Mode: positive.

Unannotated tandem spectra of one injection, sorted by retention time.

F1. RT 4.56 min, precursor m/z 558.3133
strong (>30%): 215.1258 189.1093
medium (5-30%): 227.1262 401.2137 555.3223 125.0925 555.2910 209.1506 171.1028 558.3099

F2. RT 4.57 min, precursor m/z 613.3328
strong (>30%): 613.3294
medium (5-30%): 610.3217 611.3229 215.1262 593.3391 610.8192 133.0860 593.8404 125.0946 171.0987

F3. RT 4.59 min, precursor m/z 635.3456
strong (>30%): 635.3427 215.1280
medium (5-30%): 632.3360 633.3611 632.8664 632.8431 171.1019 216.1304 227.1262 633.2955

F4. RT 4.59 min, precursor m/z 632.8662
strong (>30%): 215.1269 631.3508
medium (5-30%): 171.1003 125.0946 227.1294 133.0842 615.8466 303.1805 630.3586 216.1306

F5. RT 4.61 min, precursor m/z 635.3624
strong (>30%): 215.1260 633.3592
medium (5-30%): 615.3466 632.3367 632.8625 189.1078 133.0868 121.0779 177.1132 167.1022

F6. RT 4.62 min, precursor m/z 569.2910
strong (>30%): 569.2926
medium (5-30%): 567.3103 125.0936 171.1011 566.3079 415.2353
weak (<5%): 381.1868 89.0573 227.1251 566.3698

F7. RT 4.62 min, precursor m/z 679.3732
strong (>30%): 679.3723 215.1260
medium (5-30%): 677.3968 676.8927 216.1275 125.0966 303.1786 676.3632 133.0851 347.2013

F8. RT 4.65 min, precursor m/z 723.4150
strong (>30%): 215.1252 721.4049 184.0708 720.9089 720.4111 216.1303 721.3368
medium (5-30%): 133.0834 89.0581 303.1786

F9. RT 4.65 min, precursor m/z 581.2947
strong (>30%): 579.3524 581.2964
medium (5-30%): 579.2839 199.1332 578.3384 379.2054 437.2503 543.2993 215.1278 133.0988

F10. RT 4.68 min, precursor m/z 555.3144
strong (>30%): 555.3154
medium (5-30%): 553.3078 553.2688 125.0955 99.0446 245.1391 409.2133 552.2866 184.0692 155.1022

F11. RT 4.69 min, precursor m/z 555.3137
strong (>30%): 555.3142
medium (5-30%): 553.2719 553.3148 184.0753 183.1057 381.2238 552.2950 535.3074 227.1289 395.2054

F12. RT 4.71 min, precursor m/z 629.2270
strong (>30%): 629.2236 627.3034 627.3591 227.1273 261.0394 243.0336 225.0199 455.1338 247.0268 626.3177

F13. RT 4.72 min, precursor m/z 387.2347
strong (>30%): 387.2351
medium (5-30%): 125.0592 111.0465
weak (<5%): 227.1281 193.0816 385.2772 134.0870 135.0771 231.1418 170.1029

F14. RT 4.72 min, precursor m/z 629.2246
strong (>30%): 629.2223 261.0397 626.3427 441.1195 627.3104 455.1364 227.1278 627.3546
medium (5-30%): 383.2312 213.1152

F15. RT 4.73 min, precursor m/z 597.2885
strong (>30%): 597.2899
medium (5-30%): 595.3296 409.1822 437.2126 211.0885 594.3199
weak (<5%): 423.2008 387.2084 84.0866 229.1443

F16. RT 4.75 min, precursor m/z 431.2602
strong (>30%): 431.2603 133.0648
medium (5-30%): 297.1314
weak (<5%): 429.2716 395.1656 261.1540 151.0763 393.2036 415.2522 414.2603

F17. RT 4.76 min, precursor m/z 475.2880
strong (>30%): 475.2873
weak (<5%): 473.2435 171.1334 473.2886 455.2619 227.1253 145.1022 456.2611 99.0425 473.2031

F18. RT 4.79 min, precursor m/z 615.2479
strong (>30%): 615.2494 613.3569 261.0400
medium (5-30%): 613.3147 213.1106 455.1407 227.1261 612.3485 247.0252 599.3361

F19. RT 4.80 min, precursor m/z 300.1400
strong (>30%): 125.0945 300.1407 227.0597 245.0648 171.0990 134.1138
medium (5-30%): 260.1243 213.0447 185.1399 263.0779

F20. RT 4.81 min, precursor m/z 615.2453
strong (>30%): 615.2483 613.3483
medium (5-30%): 125.0946 153.0897 243.0315 215.1270 317.0703 171.1351 612.3443 373.2265

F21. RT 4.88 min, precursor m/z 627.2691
strong (>30%): 627.2712 624.0358 245.0673 439.1646
medium (5-30%): 227.1277 227.0547 457.1753 625.3568 625.3156 213.1105

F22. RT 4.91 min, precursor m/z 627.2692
strong (>30%): 627.2662 624.0324 227.1282 624.3071 625.3148
medium (5-30%): 439.1649 457.1736 453.1747 215.1277 209.1159

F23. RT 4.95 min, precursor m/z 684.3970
strong (>30%): 681.3478 684.3945 682.3480 682.3817 215.1321
medium (5-30%): 199.1270 682.4371 663.8818 508.2900 649.3593

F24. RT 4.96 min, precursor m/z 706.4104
strong (>30%): 706.4071 703.4194 215.1268
medium (5-30%): 704.3961 704.4348 249.1394 653.4030 184.0700 703.3640 393.2216

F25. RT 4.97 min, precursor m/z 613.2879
strong (>30%): 611.3067 613.2891 425.1848
medium (5-30%): 227.1286 597.3262 227.0552 453.1802 169.1197 610.3126 426.1801

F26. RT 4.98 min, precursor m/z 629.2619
strong (>30%): 629.2611 261.0414
medium (5-30%): 387.2361 227.1273 243.0297 627.2652 299.0572 317.0649 441.1552 469.1479

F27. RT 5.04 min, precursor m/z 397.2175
strong (>30%): 397.2182
medium (5-30%): 367.0035 151.1110 127.0750 295.2319 359.1827 227.0535 233.1684 243.0320 260.0194

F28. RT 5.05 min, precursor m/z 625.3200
strong (>30%): 622.0288 625.3198
medium (5-30%): 623.0317 437.2139 540.0072
weak (<5%): 477.9903 393.9680 331.9538 475.9904 438.2179

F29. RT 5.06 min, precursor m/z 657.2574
strong (>30%): 657.2567 227.1264 469.1511 261.0409 243.0299
medium (5-30%): 225.0163 299.0565 413.1263 471.2607 415.2297

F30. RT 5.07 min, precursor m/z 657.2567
strong (>30%): 657.2573 227.1270 469.1511 261.0408
medium (5-30%): 243.0312 413.1238 225.0211 470.1490 655.2613 471.2549

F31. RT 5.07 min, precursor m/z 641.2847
strong (>30%): 641.2836 453.1779 227.1265 245.0692
medium (5-30%): 227.0578 639.3522 471.1873 263.0793 228.1319 301.0974

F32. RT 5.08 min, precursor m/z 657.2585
strong (>30%): 657.2564 227.1259 261.0402 469.1504 225.0190 243.0299
medium (5-30%): 413.1234 655.3741 487.1617 623.3405

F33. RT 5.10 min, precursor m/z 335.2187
strong (>30%): 335.2195
medium (5-30%): 333.2052 241.1466 245.0743 99.0792 139.1078 257.1122 313.1001 317.0616 289.1813

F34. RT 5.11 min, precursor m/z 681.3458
strong (>30%): 681.3462 679.4570
medium (5-30%): 679.4009 184.0754 678.3909 679.3568 133.0854 89.0569 215.1260 227.1262

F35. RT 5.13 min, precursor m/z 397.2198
strong (>30%): 397.2177
medium (5-30%): 117.0713 366.9942 395.3678 361.1237 99.0439 356.9915 289.1126 262.0443 360.2533

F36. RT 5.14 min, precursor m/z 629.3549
strong (>30%): 626.3248 611.3484 627.3292 627.3506 227.1247 469.2455 441.2474 387.2381
medium (5-30%): 299.1443 369.2267

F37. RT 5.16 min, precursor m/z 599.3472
strong (>30%): 597.3264 227.1243 581.3282 415.2319 171.1006 596.3142
medium (5-30%): 411.2346 199.1346 89.0584 373.2304

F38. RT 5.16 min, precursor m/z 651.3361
strong (>30%): 649.3670 651.3392 215.1225 649.4326 648.3249 648.3690
medium (5-30%): 227.1256 145.1065 199.1360 227.0635

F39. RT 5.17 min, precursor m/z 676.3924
strong (>30%): 674.3864 215.1265 673.3845 487.2546 673.3497 125.0934 673.8758 149.0967 353.2386 673.4362

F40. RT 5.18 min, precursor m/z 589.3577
strong (>30%): 571.3475 553.3360 227.1258 401.2523 587.3340 429.2451 572.3531 241.1388
medium (5-30%): 586.3351 383.2457

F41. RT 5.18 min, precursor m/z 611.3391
strong (>30%): 611.3375 609.3376
medium (5-30%): 227.1224 425.2563 595.3127 291.2052 311.1648 321.2433 165.0892 243.1131

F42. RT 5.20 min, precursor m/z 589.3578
strong (>30%): 587.3299 227.1306 415.2330 571.3519 589.3622 401.2443 573.3346
medium (5-30%): 89.0601 121.0986 387.2388

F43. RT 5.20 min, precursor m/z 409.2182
strong (>30%): 409.2159
medium (5-30%): 371.1889 407.2375 151.1170 272.1579 288.1258 289.0379 339.1496 402.2195 109.1040

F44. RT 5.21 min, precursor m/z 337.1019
strong (>30%): 337.1027 335.2171
medium (5-30%): 183.0798 127.0731 142.9738 153.0123 250.1364 285.1439 241.1204 152.0673

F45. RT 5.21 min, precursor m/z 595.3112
strong (>30%): 595.3118
medium (5-30%): 593.3277 593.3793 592.3514 199.1292 239.1668
weak (<5%): 495.2581 83.0832 407.2073 561.3763

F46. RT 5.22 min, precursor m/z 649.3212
strong (>30%): 649.3206
medium (5-30%): 647.3677 647.3433 184.0685 646.3710 461.2111 645.4027 227.1294 646.8708 135.1126

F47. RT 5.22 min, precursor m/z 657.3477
strong (>30%): 227.1250 657.3502 621.3289 415.2308 655.3478 469.2433 639.3397 397.2279 171.1024 622.3277

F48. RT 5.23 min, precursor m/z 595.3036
strong (>30%): 595.3082 593.3300
medium (5-30%): 407.1994 433.2463 592.3165 125.0943 593.3972 578.3355 221.1101 303.1880

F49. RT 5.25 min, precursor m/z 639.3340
strong (>30%): 639.3356
medium (5-30%): 451.2308 637.3198 636.3844 437.2125 227.1265 215.1258 89.0592 383.2398 453.2512

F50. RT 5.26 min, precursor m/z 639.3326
strong (>30%): 639.3367
medium (5-30%): 637.3217 451.2300 637.3620 125.0973 636.3821 189.1139 637.4078 437.2128 309.1522

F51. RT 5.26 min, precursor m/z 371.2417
strong (>30%): 371.2469 127.1095
medium (5-30%): 97.0987 171.1006 125.0956 111.0792 223.1136 369.2089 296.2353 151.0761

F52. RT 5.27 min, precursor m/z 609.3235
strong (>30%): 609.3265
medium (5-30%): 607.3358 606.3868 607.3930 421.2186 606.3403 211.0968 143.1086 195.1005 451.2303

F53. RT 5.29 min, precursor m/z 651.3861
strong (>30%): 651.3864
medium (5-30%): 649.3690 649.4410 199.1335 648.3742 648.3436 463.2808 339.2553 245.1327 159.1170

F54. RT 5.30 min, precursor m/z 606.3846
strong (>30%): 426.3224 227.1261 154.0846 603.3439
medium (5-30%): 427.3229 415.2286 142.0869 397.2267 604.4014 604.3770

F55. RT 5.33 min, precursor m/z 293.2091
strong (>30%): 293.2076
medium (5-30%): 277.2160
weak (<5%): 291.1910 133.0974 223.1298 115.1127 257.1344 137.0591 200.0579 131.0834

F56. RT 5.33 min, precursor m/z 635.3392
strong (>30%): 635.3421
medium (5-30%): 633.3596 632.3420 632.8516 447.2322 227.1324 409.2209 133.0867 249.1039 125.0988

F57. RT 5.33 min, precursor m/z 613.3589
strong (>30%): 613.3559 595.3481 611.3282 369.2275 425.2458 227.1259 453.2468 387.2351 370.2385 610.3403

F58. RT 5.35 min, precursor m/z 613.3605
strong (>30%): 227.1242 611.3334 613.3549 387.2406 369.2243 453.2462 595.3502 610.3273 610.3564 425.2524

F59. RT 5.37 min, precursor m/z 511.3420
strong (>30%): 511.3372 509.3064
medium (5-30%): 184.0733 508.7910 477.3282 227.0128 121.0953 400.2007 165.0822 193.1223

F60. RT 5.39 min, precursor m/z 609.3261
strong (>30%): 609.3254
medium (5-30%): 606.3320 607.3636 437.2106 607.2958 215.1300
weak (<5%): 125.0952 421.2141 422.2239 606.4262

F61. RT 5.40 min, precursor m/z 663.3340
strong (>30%): 663.3363
medium (5-30%): 249.1096 661.3812
weak (<5%): 475.2264 227.1257 437.2177 660.3768 661.3196 643.3793 199.1369

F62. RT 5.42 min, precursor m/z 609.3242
strong (>30%): 609.3251
medium (5-30%): 607.3628 607.3078 606.3713 421.2189 227.1245 606.3438 189.1117 422.2222
weak (<5%): 607.4124

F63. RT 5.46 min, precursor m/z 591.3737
strong (>30%): 591.3742 589.3459
medium (5-30%): 589.3917 410.3277 125.0973 588.3343 171.1114 401.2250 127.0739 195.0991

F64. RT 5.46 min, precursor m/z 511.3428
strong (>30%): 511.3384
medium (5-30%): 509.3015 133.0896 227.1322 371.1929 223.1292 509.3836 131.0864 323.2693 393.1501

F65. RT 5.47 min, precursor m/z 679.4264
strong (>30%): 679.4249
medium (5-30%): 677.4105 184.0721 675.8766 676.3741 676.8952 191.1047 677.9046 273.1523 101.0577

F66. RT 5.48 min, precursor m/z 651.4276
strong (>30%): 651.4242 649.4098 649.3633 648.4250
medium (5-30%): 648.3746 184.0732 648.8745 253.1451 99.0783 337.2388

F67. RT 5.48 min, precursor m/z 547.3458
strong (>30%): 547.3484 545.3362
medium (5-30%): 544.3076 227.1258 95.0853 509.2129 213.1186 105.0684 343.2605 530.3042

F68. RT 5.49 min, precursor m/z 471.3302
strong (>30%): 471.3292 469.3073
medium (5-30%): 175.1458 468.3072 377.6547 329.6780 220.0810 128.0587
weak (<5%): 121.0871 199.1519

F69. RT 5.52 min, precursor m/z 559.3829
strong (>30%): 559.3815
medium (5-30%): 557.3651 556.3317 557.3061
weak (<5%): 541.3387 171.0969 539.3477 177.1178 539.3119 245.1391

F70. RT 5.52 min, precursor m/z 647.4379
strong (>30%): 647.4352
medium (5-30%): 645.4066 645.3530 644.4080 609.4305 81.0673
weak (<5%): 644.0145 551.3751 627.3392 636.8904

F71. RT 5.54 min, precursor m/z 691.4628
strong (>30%): 691.4597 689.4302
medium (5-30%): 227.1247 688.4443 688.3977 125.0938 243.1245 483.3228 139.0732 184.0691

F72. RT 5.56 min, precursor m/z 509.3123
strong (>30%): 509.3088
medium (5-30%): 507.3006 135.0797 197.1346 285.0174 193.1604 451.2789 506.3150 135.1173 267.1719

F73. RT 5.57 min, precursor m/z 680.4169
strong (>30%): 680.4181 677.4042 184.0730 677.3594
medium (5-30%): 678.4190 491.3064 678.3604 99.0426 637.3705 131.0633

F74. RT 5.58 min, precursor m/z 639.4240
strong (>30%): 637.3631 639.4238 636.3717 331.1872 199.1337 135.1143 249.1470 623.4523 209.1168 203.1325

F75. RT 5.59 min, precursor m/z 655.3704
strong (>30%): 331.2839 313.2729 239.2390
medium (5-30%): 653.3755 652.3521 163.0591 227.1291 332.2855 135.0806 635.3665

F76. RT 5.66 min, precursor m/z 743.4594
strong (>30%): 227.1264 415.2316 569.3339 741.4371 293.2092 399.2423 725.4565 537.3443 171.1017 740.4321

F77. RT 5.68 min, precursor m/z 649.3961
strong (>30%): 649.3970 647.3782 646.3857
medium (5-30%): 647.8826 263.2362 163.1101 133.0876 199.1259 307.2620 498.2969

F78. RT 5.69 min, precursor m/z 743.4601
strong (>30%): 227.1249 415.2290 741.4262 293.2138 569.3320 741.9327 125.0944 171.1037 275.2015 397.2176

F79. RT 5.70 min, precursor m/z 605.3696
strong (>30%): 605.3743 603.3661 602.3520 603.3123
medium (5-30%): 307.2633 603.8650 602.8609 227.1249 349.1999 397.2294

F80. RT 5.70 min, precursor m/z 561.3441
strong (>30%): 561.3428 559.3422 558.3285
medium (5-30%): 518.1832 307.2624 245.1339 189.0430 519.1857 558.8450 330.1515

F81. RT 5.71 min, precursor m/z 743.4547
strong (>30%): 227.1271 741.4207 397.2208 743.4503 415.2307 171.1053 399.2337 569.3277 725.4319 215.1238

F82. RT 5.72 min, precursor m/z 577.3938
strong (>30%): 577.3939
medium (5-30%): 307.2612 575.3602 575.3177 125.0987 321.2384 337.2436 574.3817 177.1125 127.0762

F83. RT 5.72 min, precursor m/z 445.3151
strong (>30%): 445.3133
medium (5-30%): 443.3125 220.9722 111.0753 202.9628 133.0813 426.3198 293.1165 350.1660 415.1741

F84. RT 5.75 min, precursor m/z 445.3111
strong (>30%): 445.3148
medium (5-30%): 220.9645 119.0776 294.0811 134.0470 439.7688 81.0606 265.0284 320.0569 384.1018

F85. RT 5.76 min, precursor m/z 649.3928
strong (>30%): 649.3986
medium (5-30%): 647.3859 307.2604 647.4420 647.3396 646.3832 647.8835 646.8857 171.1453 629.3959

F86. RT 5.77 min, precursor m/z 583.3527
strong (>30%): 583.3566
medium (5-30%): 307.2614 580.3456 580.8460 581.3456 558.0153 171.1366 572.3369 505.2704 563.3711

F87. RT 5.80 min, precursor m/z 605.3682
strong (>30%): 605.3709 603.3948 603.3754 307.2636
medium (5-30%): 602.3535 585.3749 602.8596 308.2646 123.0795 227.1311

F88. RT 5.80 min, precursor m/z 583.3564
strong (>30%): 581.3477 307.2637 580.3442
medium (5-30%): 133.0989 133.0871 580.8459 581.8497 308.2571 125.0931 215.1293

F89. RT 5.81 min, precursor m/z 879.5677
strong (>30%): 879.5652
medium (5-30%): 875.5227 877.5099 877.5617 876.5237 875.4185 876.4778 215.1311 451.2623
weak (<5%): 121.0994

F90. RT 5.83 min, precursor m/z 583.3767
strong (>30%): 307.2631 580.3473 581.3574 308.2648 581.8356 81.0712 261.0411 571.3337 189.1107
medium (5-30%): 565.3504

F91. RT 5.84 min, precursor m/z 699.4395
strong (>30%): 699.4407
medium (5-30%): 697.4423 697.3914 696.4261 679.4014 683.4073 199.1337 133.0841 679.4658 696.9332

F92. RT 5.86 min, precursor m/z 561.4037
strong (>30%): 559.3824 559.3253 227.1292 525.3739 558.3350 245.1368 419.2477 101.0589 547.3545 543.3878

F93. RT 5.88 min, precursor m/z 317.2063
strong (>30%): 317.2074
medium (5-30%): 277.1746 149.0601 239.2402 307.1772 245.0622 154.0064 79.0588 148.1247 280.1645

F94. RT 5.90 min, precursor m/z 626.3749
strong (>30%): 623.0329
medium (5-30%): 624.0356 626.3771 623.3575 541.0056
weak (<5%): 623.8674 624.4064 624.3788 323.2539 622.0212

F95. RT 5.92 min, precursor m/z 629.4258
strong (>30%): 629.4230
medium (5-30%): 626.3760 627.3796 626.8768
weak (<5%): 323.2563 227.1275 451.3220 442.3062 609.4223 133.0864

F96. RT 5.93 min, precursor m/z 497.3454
strong (>30%): 497.3449 184.0712
weak (<5%): 479.3418 124.9991 307.2602 495.3371 494.7949 189.1086 494.3008 191.1774

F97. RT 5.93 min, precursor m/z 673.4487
strong (>30%): 673.4477 670.4058 671.3906
medium (5-30%): 670.9040 671.4271 467.3198 133.0990 653.3947 143.0858 295.1945

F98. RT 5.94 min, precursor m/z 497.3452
strong (>30%): 497.3436
medium (5-30%): 184.0729
weak (<5%): 495.3358 494.3000 495.3054 307.2638 494.7970 185.0803 147.1016 175.0845

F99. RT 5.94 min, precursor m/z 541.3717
strong (>30%): 541.3710
medium (5-30%): 539.3182
weak (<5%): 538.3250 538.8270 213.1115 357.2294 165.0887 149.0937 227.1248 527.3185

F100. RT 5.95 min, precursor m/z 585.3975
strong (>30%): 585.3981 582.3489
medium (5-30%): 583.3555 582.8475 133.0850 583.3027 558.0097 323.2572 371.2423
weak (<5%): 566.3348

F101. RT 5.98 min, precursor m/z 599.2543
strong (>30%): 599.2538 357.2349 371.2338 597.3350 261.0465
medium (5-30%): 596.3557 165.1237 181.1205 227.1251 596.8513

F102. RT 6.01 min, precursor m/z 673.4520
strong (>30%): 673.4497
medium (5-30%): 671.4462 467.3117 670.4373
weak (<5%): 671.3412 449.2988 670.4132 670.8813 307.2680 407.2910

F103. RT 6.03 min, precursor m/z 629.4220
strong (>30%): 629.4222
medium (5-30%): 627.3727 627.4083 626.3762 626.8775 307.2662
weak (<5%): 193.1202 437.2953 133.0970 149.0968

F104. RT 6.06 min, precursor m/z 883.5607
strong (>30%): 883.5615
medium (5-30%): 881.5417
weak (<5%): 879.5902 227.1981 880.5486 880.0042 880.5968 101.0584 879.4944 185.0924

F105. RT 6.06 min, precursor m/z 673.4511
strong (>30%): 673.4532
medium (5-30%): 671.3934 670.8943
weak (<5%): 670.3974 485.3256 309.2714 483.3136 467.3103 135.1160 133.0862

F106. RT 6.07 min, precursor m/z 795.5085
strong (>30%): 795.5073
weak (<5%): 793.4426 791.4586 791.5488 792.4604 184.0702 793.5499 792.5747 792.4073 793.5250

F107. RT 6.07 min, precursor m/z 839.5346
strong (>30%): 839.5328
medium (5-30%): 836.5401 837.5606 227.1981 835.5612 836.4907 837.5018
weak (<5%): 184.0728 835.5303 837.0371

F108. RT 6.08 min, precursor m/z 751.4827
strong (>30%): 751.4825
weak (<5%): 749.3921 749.4267 749.4675 748.4510 748.5002 228.2018 749.9513 748.4180 551.2988

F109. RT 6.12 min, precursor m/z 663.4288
strong (>30%): 663.4302
medium (5-30%): 661.3942 661.8985
weak (<5%): 223.1327 171.1058 147.1131 227.1234 660.3712 661.8500 660.4596

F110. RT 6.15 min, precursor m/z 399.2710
strong (>30%): 399.2736
medium (5-30%): 115.9572 376.9963 397.2165 356.9893 133.9725
weak (<5%): 247.9314 376.0114 121.0626 243.9345

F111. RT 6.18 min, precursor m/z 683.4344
strong (>30%): 683.4339
weak (<5%): 681.4341 680.4192 307.2624 184.0721 680.4755 597.3405 681.3566 125.0948 221.1384

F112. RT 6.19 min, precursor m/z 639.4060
strong (>30%): 639.4091
medium (5-30%): 637.3604
weak (<5%): 184.0728 553.3014 89.0584 637.8709 636.3829 171.0577 199.0914 345.2466

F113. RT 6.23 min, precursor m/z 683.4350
strong (>30%): 683.4348
weak (<5%): 681.4163 680.4266 133.0836 184.0750 597.3208 598.3314 89.0628 115.0766 215.1243

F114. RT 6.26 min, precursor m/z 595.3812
strong (>30%): 595.3820
weak (<5%): 593.3322 89.0603 592.3828 271.1538 133.0904 509.2683 586.9031 171.0640 592.4409

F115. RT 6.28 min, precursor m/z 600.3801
strong (>30%): 600.3765
medium (5-30%): 597.3655 597.8819 598.4012 89.0592 177.1084 598.3607
weak (<5%): 589.3902 199.1241 598.3030

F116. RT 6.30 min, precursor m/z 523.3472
strong (>30%): 133.0848 89.0582 232.1303 166.0925 177.1108 521.3068 523.3531 221.1370 210.1156 144.0730

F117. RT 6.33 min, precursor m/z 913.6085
strong (>30%): 913.6082
weak (<5%): 909.6557 910.6582 89.0585 892.6307

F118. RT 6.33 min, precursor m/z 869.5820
strong (>30%): 869.5814
weak (<5%): 865.6276 866.6309
